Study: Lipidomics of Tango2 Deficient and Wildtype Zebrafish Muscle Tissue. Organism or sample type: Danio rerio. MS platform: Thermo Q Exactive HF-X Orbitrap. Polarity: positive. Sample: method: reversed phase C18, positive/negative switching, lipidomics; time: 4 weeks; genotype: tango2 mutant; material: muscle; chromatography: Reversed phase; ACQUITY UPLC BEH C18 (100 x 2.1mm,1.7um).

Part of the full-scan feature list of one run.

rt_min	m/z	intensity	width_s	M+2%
11.96	311.2584	1.1e6	5	-
11.98	752.6408	2.2e6	8	-
11.98	365.3055	1.7e6	5	-
11.98	1356.3711	1.3e6	122	-
12.00	832.6454	6.0e6	7	-
12.00	864.6472	4.7e6	12	-
12.00	696.6506	3.4e6	12	-
12.00	880.6804	2.8e6	12	-
12.00	780.5550	1.9e6	56	-
12.00	678.6411	1.9e6	8	-
12.00	633.5092	1.8e6	14	-
12.00	355.2848	1.4e6	34	-
12.00	837.6051	1.4e6	5	-
12.03	838.6306	1.4e7	8	-
12.03	812.6158	9.9e6	7	-
12.03	629.5522	8.3e6	11	-
12.03	866.6643	8.2e6	7	-
12.03	822.6544	6.0e6	7	-
12.03	651.5346	5.7e6	30	-
12.03	649.6605	4.2e6	9	-
12.03	796.6420	3.0e6	5	-
12.03	640.5832	2.0e6	14	-
12.03	367.3212	1.8e6	8	-
12.03	926.7446	1.2e6	5	-
12.03	493.1313	1.2e6	96	-
12.03	756.5920	1.1e6	8	-
12.03	797.7756	1.0e6	16	-
12.05	638.5730	1.7e7	14	-
12.05	652.6246	1.5e7	12	10
12.05	832.6880	1.5e7	7	15
12.05	337.2739	1.3e7	8	-
12.05	838.6966	9.1e6	7	-
12.05	1042.7253	7.6e6	7	-
12.05	659.5021	5.2e6	14	-
12.05	832.2420	3.9e6	8	62
12.05	870.6434	3.6e6	7	-
12.05	1026.7515	3.3e6	7	-
12.05	579.5827	2.3e6	11	-
12.05	1260.5259	2.0e6	72	-
12.05	218.8729	1.9e6	11	-
12.05	932.7083	1.9e6	8	-
12.05	1282.3530	1.1e6	22	-
12.07	819.6957	2.4e7	7	16
12.07	871.5745	2.3e7	7	20
12.07	669.6296	1.4e7	11	-
12.07	775.6716	8.9e6	7	-
12.07	947.9128	8.7e6	8	20
12.07	808.6679	6.0e6	7	-
12.07	848.6622	5.8e6	8	70
12.07	890.6620	3.7e6	8	-
12.07	851.6370	3.7e6	7	-
12.07	634.6144	3.6e6	11	-
12.07	950.8049	2.8e6	8	-
12.07	296.2951	2.3e6	16	-
12.07	315.1681	1.8e6	197	-
12.07	826.6714	1.6e6	8	-
12.07	726.6254	1.3e6	16	-
12.07	778.6576	1.2e6	18	-
12.09	667.6144	1.7e7	22	-
12.09	839.7015	1.5e7	9	16
12.09	386.3423	8.7e6	11	-
12.09	626.6077	8.2e6	7	-
12.09	642.5804	6.9e6	7	-
12.09	565.5204	5.0e6	18	-
12.09	949.8694	3.3e6	7	-
12.09	1025.9369	3.2e6	8	-
12.09	965.8634	2.2e6	33	-
12.09	1069.0061	2.1e6	9	-
12.09	760.6217	2.0e6	5	-
12.09	648.6491	1.5e6	19	-
12.09	503.1081	1.3e6	83	-
12.12	602.5881	2.2e7	7	-
12.12	385.2742	2.1e7	7	-
12.12	693.5438	1.4e7	5	14
12.12	608.5984	1.1e7	7	-
12.12	904.6807	1.0e7	7	21
12.12	894.6948	1.0e7	11	18
12.12	688.5886	9.6e6	7	-
12.12	590.5880	7.9e6	7	-
12.12	671.5600	7.5e6	7	-
12.12	675.5332	6.5e6	5	-
12.12	591.5358	6.2e6	18	-
12.12	670.5788	3.5e6	5	-
12.12	677.5714	3.3e6	7	-
12.12	327.2897	3.2e6	15	-
12.12	614.6071	3.0e6	7	-
12.12	709.5177	2.8e6	7	-
12.12	659.5609	2.4e6	9	-
12.12	605.5129	2.4e6	15	-
12.12	467.3740	2.0e6	15	-
12.12	727.7334	1.5e6	35	-
12.12	313.2530	1.2e6	5	-
12.14	809.6517	2.4e7	5	-
12.14	782.6520	2.2e7	5	18
12.14	822.6442	1.9e7	5	16
12.14	793.6777	1.6e7	11	29
12.14	806.6701	8.2e6	5	-
12.14	620.5981	7.4e6	7	-
12.14	637.6252	6.7e6	7	-
12.14	800.6628	3.9e6	8	-
12.14	769.6603	3.8e6	5	-
12.14	800.6174	3.3e6	8	-
12.14	825.6234	3.1e6	5	-
12.14	659.5999	3.0e6	8	-
12.14	750.5795	2.8e6	5	-
12.14	757.7438	2.7e6	18	-
12.14	740.6411	2.7e6	12	-
12.14	734.6052	2.2e6	5	-
12.14	646.6134	2.1e6	8	-
12.14	1727.4673	1.0e6	77	-
12.14	666.6598	1.0e6	20	-
12.16	858.6619	2.1e7	5	23
12.16	616.5650	1.6e7	7	-
12.16	628.6039	1.3e7	7	-
12.16	918.6962	9.6e6	8	-
12.16	594.5830	7.1e6	7	-
12.16	236.2376	6.9e6	8	-
12.16	264.2690	6.2e6	9	-
12.16	558.5618	5.9e6	7	-
12.16	863.6176	5.4e6	5	-
12.16	593.4578	3.6e6	5	-
12.16	879.5939	2.2e6	5	-
12.16	729.7488	2.1e6	7	-
12.16	632.5338	2.1e6	12	-
12.16	841.6370	1.9e6	9	-
12.16	254.2483	1.0e6	5	-
12.19	600.5915	2.0e7	7	-
12.19	1246.1637	6.0e6	8	-
12.19	389.3057	3.9e6	7	-
12.19	363.2900	1.8e6	5	-
12.19	799.7524	1.2e6	7	-
12.19	814.6340	1.1e6	10	-
12.21	1266.1339	2.4e7	8	40
12.21	792.6736	1.3e7	10	-
12.21	892.6807	1.2e7	8	-
12.21	774.6025	1.0e7	9	-
12.21	633.5830	9.6e6	8	-
12.21	630.6186	4.0e6	8	-
12.21	817.6955	3.9e6	5	-
12.21	1324.1875	2.0e6	11	-
12.21	796.5842	1.5e6	5	-
12.21	797.6287	1.2e6	5	-
12.23	832.6662	1.2e7	7	-
12.23	677.5466	3.2e6	10	-
12.23	661.5760	2.3e6	6	-
12.23	493.3896	2.3e6	16	-
12.23	656.6184	1.8e6	5	-
12.23	996.7427	1.7e6	10	-
12.23	615.5548	1.1e6	9	-
12.25	827.7015	2.0e7	12	15
12.25	655.5676	6.9e6	7	-
12.25	920.7087	4.9e6	11	18
12.25	631.5285	3.5e6	15	-
12.25	835.7180	1.6e6	11	-
12.25	626.5744	1.4e6	12	-
12.25	723.6024	1.4e6	118	-
12.25	787.6076	1.1e6	52	-
12.28	766.6573	1.7e7	7	14
12.28	791.6840	5.2e6	11	-
12.28	640.6029	3.6e6	6	-
12.28	664.6223	2.8e6	6	-
12.28	851.7047	2.8e6	8	-
12.28	858.6902	2.0e6	14	-
12.30	407.3163	1.0e7	6	-
12.30	669.5442	7.9e6	12	-
12.30	604.6039	5.8e6	7	-
12.30	784.6679	5.5e6	8	-
12.30	673.5771	3.8e6	8	-
12.30	653.5735	3.5e6	6	-
12.30	871.5750	3.3e6	8	-
12.30	333.2794	2.5e6	10	-
12.30	685.5157	1.6e6	7	-
12.30	369.3371	1.5e6	7	-
12.32	834.6630	7.3e6	15	-
12.32	945.8080	2.3e6	6	-
12.32	880.6798	1.6e6	6	-
12.32	852.6453	1.6e6	10	-
12.32	483.3688	1.4e6	19	-
12.32	859.7294	1.3e6	10	-
12.32	847.6665	1.2e6	7	-
12.32	781.7819	1.1e6	39	-
12.32	780.7822	1.1e6	6	-
12.32	744.5898	1.1e6	18	-
12.34	684.6510	2.2e7	7	10
12.34	946.7267	1.7e7	8	20
12.34	666.6406	1.7e7	7	11
12.34	846.7046	9.9e6	7	14
12.34	852.7135	9.7e6	12	17
12.34	972.7432	9.3e6	7	22
12.34	944.7116	5.7e6	7	-
12.34	884.6722	4.3e6	7	-
12.34	882.6939	3.3e6	8	-
12.34	839.6180	2.0e6	15	-
12.34	705.5007	1.9e6	16	-
12.34	338.3419	1.7e6	169	-
12.34	638.6079	1.5e6	11	-
12.34	617.5511	1.5e6	10	-
12.34	981.7789	1.2e6	7	-
12.34	657.5450	1.0e6	11	-
12.37	590.5882	2.4e7	12	10
